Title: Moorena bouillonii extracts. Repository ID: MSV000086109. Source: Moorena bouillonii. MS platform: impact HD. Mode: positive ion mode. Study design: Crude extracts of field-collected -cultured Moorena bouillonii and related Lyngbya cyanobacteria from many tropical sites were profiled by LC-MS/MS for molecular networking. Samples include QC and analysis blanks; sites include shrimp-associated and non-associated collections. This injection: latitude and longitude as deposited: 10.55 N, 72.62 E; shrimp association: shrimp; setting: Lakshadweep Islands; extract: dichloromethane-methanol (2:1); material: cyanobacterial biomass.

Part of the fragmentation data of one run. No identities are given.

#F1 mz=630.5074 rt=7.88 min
98.0306|5  116.0439|18  374.2591|100
375.2629|27  630.5059|9

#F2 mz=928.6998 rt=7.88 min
224.1512|1  262.1310|3  376.2019|3
503.3081|3  574.4439|1  616.3926|6
617.3969|2  688.5037|3  926.6835|6
928.7009|100

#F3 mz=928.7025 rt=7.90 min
224.1501|2  262.1277|7  376.2030|3
377.2072|1  503.3101|4  616.3962|7
617.3925|3  688.5146|2  926.6833|10
928.7012|100

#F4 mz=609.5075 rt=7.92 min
224.1468|3  239.0795|3  255.2143|2
284.9963|3  299.0503|3  355.0628|7
356.0578|2  606.5861|3  607.4859|6
609.5073|100

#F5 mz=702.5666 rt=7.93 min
148.0499|33  237.0650|27  246.1689|50
290.2342|37  318.2305|34  374.2593|100
375.2651|74  392.2694|49  407.2585|51
702.5603|25

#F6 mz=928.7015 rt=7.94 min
262.1302|6  376.2058|4  474.2890|2
503.3082|5  616.3889|8  617.3972|3
688.5168|2  926.6849|43  928.7001|100

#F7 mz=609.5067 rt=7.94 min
224.1508|4  239.0802|2  299.0509|2
355.0599|5  357.0622|2  606.5081|1
606.5939|3  607.4910|9  607.5742|2
609.5056|100

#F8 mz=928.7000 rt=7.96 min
262.1289|7  376.2020|4  503.3073|5
616.3979|13  617.3927|3  926.6838|78
928.6989|100

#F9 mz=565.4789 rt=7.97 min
209.0611|1  237.0647|1  434.2444|1
536.2996|1  562.5319|3  563.3016|15
563.3743|1  563.4670|5  563.5353|2
565.4785|100

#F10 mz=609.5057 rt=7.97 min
123.0173|3  224.1489|2  239.0826|1
365.1898|1  606.5524|2  606.5868|2
607.3194|2  607.4908|13  607.5908|2
609.5066|100

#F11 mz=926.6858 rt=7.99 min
224.1494|2  262.1289|4  376.2006|4
377.2089|1  503.3091|3  572.4220|1
616.3961|10  617.3982|4  813.6007|1
926.6852|100

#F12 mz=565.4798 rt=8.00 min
268.2543|1  445.1302|1  535.2668|1
535.3103|1  562.5335|3  563.3004|12
563.4181|1  563.4666|2  563.5331|1
565.4801|100

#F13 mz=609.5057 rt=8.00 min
123.0155|2  197.0566|2  224.1482|8
237.0957|2  255.2226|2  606.4929|2
606.5447|2  606.5973|4  607.4944|13
609.5073|100

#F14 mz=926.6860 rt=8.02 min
262.1286|5  376.2013|4  503.3042|3
504.3038|1  573.2086|2  616.3954|11
617.4017|4  618.3936|1  813.6093|1
926.6861|100

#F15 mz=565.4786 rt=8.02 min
177.0709|1  218.1498|1  237.0941|1
333.1904|1  562.5297|2  563.2999|9
563.4684|2  563.5308|1  565.4794|100

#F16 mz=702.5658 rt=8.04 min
148.0504|34  246.1681|65  290.2335|18
316.2506|13  374.2592|100  375.2658|70
376.2688|16  390.2550|22  407.2587|52
702.5625|15

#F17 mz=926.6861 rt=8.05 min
224.1495|1  262.1282|4  376.2024|3
503.3050|3  504.3105|1  573.2053|1
616.3947|9  617.4007|3  686.5004|1
926.6848|100

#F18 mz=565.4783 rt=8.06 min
181.0631|1  209.0632|1  268.2570|1
305.1233|1  535.2994|1  562.5310|2
563.3029|4  563.3715|1  563.4579|2
565.4802|100

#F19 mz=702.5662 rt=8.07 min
148.0505|34  246.1682|67  290.2343|18
316.2508|14  374.2594|100  375.2654|64
376.2704|13  390.2542|20  407.2587|45
702.5660|13

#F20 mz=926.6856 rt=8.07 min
262.1295|4  263.1344|1  376.2030|2
503.3061|4  504.3141|1  616.3930|9
617.3985|3  618.4042|1  686.5027|1
926.6852|100

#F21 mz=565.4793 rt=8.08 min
123.0159|1  268.2493|1  281.2372|2
282.2626|1  562.5287|2  563.2972|7
563.3832|1  563.4645|1  563.5280|1
565.4794|100

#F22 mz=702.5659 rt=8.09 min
148.0504|35  246.1687|68  290.2346|14
316.2510|14  374.2589|100  375.2654|65
390.2559|16  407.2575|45  408.2612|14
702.5640|15

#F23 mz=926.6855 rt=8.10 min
224.1480|1  262.1280|4  376.2021|3
377.2078|1  503.3093|3  504.3100|1
572.4321|1  616.3930|11  617.4006|3
926.6849|100

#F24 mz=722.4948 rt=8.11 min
495.2630|14  496.2665|4  551.3267|14
552.3318|5  607.3921|11  608.3922|5
663.4542|7  685.4368|100  686.4395|28

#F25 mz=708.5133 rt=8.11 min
439.2003|13  495.2636|84  496.2674|19
551.3279|100  552.3327|35  607.3918|82
608.3953|31  609.3946|13  663.4543|65
664.4549|26

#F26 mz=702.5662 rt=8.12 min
148.0501|30  246.1686|63  247.1722|11
290.2330|14  316.2519|13  374.2592|100
375.2652|61  390.2544|17  407.2580|42
702.5654|13

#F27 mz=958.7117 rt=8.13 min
262.1272|3  376.2041|3  503.3060|2
504.3035|1  616.3937|14  617.4009|5
618.3993|2  634.4077|1  648.4145|2
958.7121|100

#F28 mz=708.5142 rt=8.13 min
376.2634|14  439.1986|23  495.2630|96
496.2672|17  551.3255|95  552.3320|42
607.3914|100  608.3943|43  663.4545|77
664.4554|35

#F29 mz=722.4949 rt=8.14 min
495.2653|10  551.3265|11  552.3277|5
607.3907|10  608.3930|6  663.4539|6
685.4372|100  686.4407|26

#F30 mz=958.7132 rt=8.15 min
262.1288|2  376.1989|2  503.3069|5
616.3913|15  617.3967|5  618.4089|1
634.4089|1  648.4173|2  649.4227|1
958.7130|100

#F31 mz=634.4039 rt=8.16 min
224.1479|15  239.0733|53  240.0782|9
241.0801|6  352.1646|7  366.1817|57
367.1891|6  479.2677|18  480.2744|6
634.4028|100

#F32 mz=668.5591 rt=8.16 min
191.0510|9  283.2517|13  311.2833|8
374.2600|28  375.2603|7  650.5529|31
651.5532|17  665.5371|9  666.5377|9
668.5599|100

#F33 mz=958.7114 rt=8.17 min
262.1280|4  376.1999|4  503.3025|3
504.3088|1  616.3939|17  617.3940|7
618.4001|1  634.4049|1  648.4241|2
958.7121|100

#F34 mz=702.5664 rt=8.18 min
246.1683|37  290.2351|20  374.2607|100
375.2646|54  376.2682|14  392.2690|17
407.2581|23  699.5724|18  700.5479|16
702.5604|16

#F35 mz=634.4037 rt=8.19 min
224.1480|19  239.0748|60  352.1674|8
366.1823|47  479.2709|22  480.2691|10
563.4646|9  632.5168|7  632.5911|9
634.4041|100

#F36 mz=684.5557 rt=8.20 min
374.2595|69  375.2625|17  376.2643|3
684.5558|100

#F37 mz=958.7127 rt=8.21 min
262.1295|3  376.2026|3  503.3043|3
616.3930|13  617.3964|3  618.3953|2
634.3978|1  648.4157|2  956.7000|1
958.7123|100

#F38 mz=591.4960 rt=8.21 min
224.1487|10  279.2562|2  303.2936|2
547.2852|2  588.5668|2  588.6089|5
589.3857|2  589.4453|3  589.6103|2
591.4955|100

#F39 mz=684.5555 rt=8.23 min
374.2595|77  375.2627|20  684.5546|100

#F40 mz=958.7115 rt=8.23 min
262.1297|4  376.2018|7  503.3047|5
616.3969|16  617.4045|5  618.3897|2
634.4045|2  648.4215|2  956.7120|2
958.7134|100

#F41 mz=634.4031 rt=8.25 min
156.1167|6  224.1486|7  239.0740|40
246.1320|6  366.1824|43  367.1823|5
479.2684|19  480.2727|10  632.5841|7
634.4044|100

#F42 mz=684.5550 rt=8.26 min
374.2599|76  375.2629|17  681.5655|3
684.5554|100

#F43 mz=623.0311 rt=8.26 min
393.9646|4  415.9682|5  455.9814|6
475.9890|6  477.9850|12  540.0034|48
558.0134|15  620.3940|5  621.5098|5
623.0310|100

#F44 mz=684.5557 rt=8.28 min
374.2589|77  375.2620|17  681.5646|4
684.5551|100

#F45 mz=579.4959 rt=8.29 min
209.1015|1  507.2762|1  535.2745|4
576.5448|6  577.2375|1  577.3162|5
577.3782|1  577.4775|9  577.5510|3
579.4941|100

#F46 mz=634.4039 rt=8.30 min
197.0603|4  224.1502|14  239.0744|61
246.1337|6  366.1797|41  367.1811|9
479.2673|27  480.2722|5  632.5623|6
634.4041|100

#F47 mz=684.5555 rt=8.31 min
374.2594|65  375.2629|14  681.5649|5
682.5714|3  684.5552|100

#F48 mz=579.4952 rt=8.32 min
123.0138|1  181.0630|1  195.0781|1
535.2643|2  536.2609|1  576.5448|3
577.3170|4  577.4796|7  577.5435|1
579.4952|100

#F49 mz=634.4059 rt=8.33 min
239.0728|65  240.0808|9  246.1300|6
352.1609|6  366.1818|47  367.1833|7
479.2718|20  480.2698|8  632.5729|9
634.4026|100

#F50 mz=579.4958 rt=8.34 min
123.0141|2  295.1373|1  507.2852|1
535.2737|3  536.2686|1  576.5515|2
577.3172|4  577.4806|5  577.5554|2
579.4941|100

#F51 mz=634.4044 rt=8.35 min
224.1472|13  239.0734|71  246.1319|7
283.2508|9  366.1821|51  367.1833|9
479.2699|29  559.2728|7  632.5773|11
634.4042|100

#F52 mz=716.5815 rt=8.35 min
283.2520|7  365.2936|4  374.2600|70
375.2625|13  434.2821|6  713.5847|5
713.6421|4  714.5825|3  714.6370|4
716.5804|100

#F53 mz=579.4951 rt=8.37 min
137.0315|2  268.2487|1  535.2667|3
536.2730|1  576.5497|1  577.3128|3
577.3950|1  577.4789|4  577.5455|2
579.4957|100

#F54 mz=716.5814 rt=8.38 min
283.2508|6  365.2968|7  374.2598|69
375.2643|17  406.2846|5  434.2801|5
435.2829|4  713.5964|7  714.5693|4
716.5818|100

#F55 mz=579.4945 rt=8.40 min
123.0144|1  197.0587|1  268.2515|2
535.2707|2  576.5515|2  577.3160|5
577.4086|1  577.4799|4  577.5513|1
579.4946|100

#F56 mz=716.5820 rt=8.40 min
116.0431|5  283.2517|5  365.2912|3
374.2588|77  375.2638|19  376.2655|5
434.2820|10  713.5886|7  714.5595|7
716.5824|100

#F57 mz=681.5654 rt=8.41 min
311.2835|2  374.2586|31  375.2631|6
429.0787|2  495.2667|2  551.3211|2
650.5479|2  678.5643|2  679.5551|3
681.5658|100

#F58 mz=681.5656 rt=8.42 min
116.0432|2  355.0618|2  359.0244|2
374.2599|15  375.2605|2  429.0833|2
607.3901|1  650.5452|2  679.5475|3
681.5652|100

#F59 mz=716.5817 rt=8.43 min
365.2968|4  374.2594|70  375.2623|19
434.2883|5  713.6047|4  714.5618|4
716.5823|100

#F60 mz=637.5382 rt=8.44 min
224.1490|4  239.0739|15  366.1815|10
367.1841|5  479.2707|7  634.4015|19
634.6128|2  635.4073|13  635.5176|4
637.5388|100
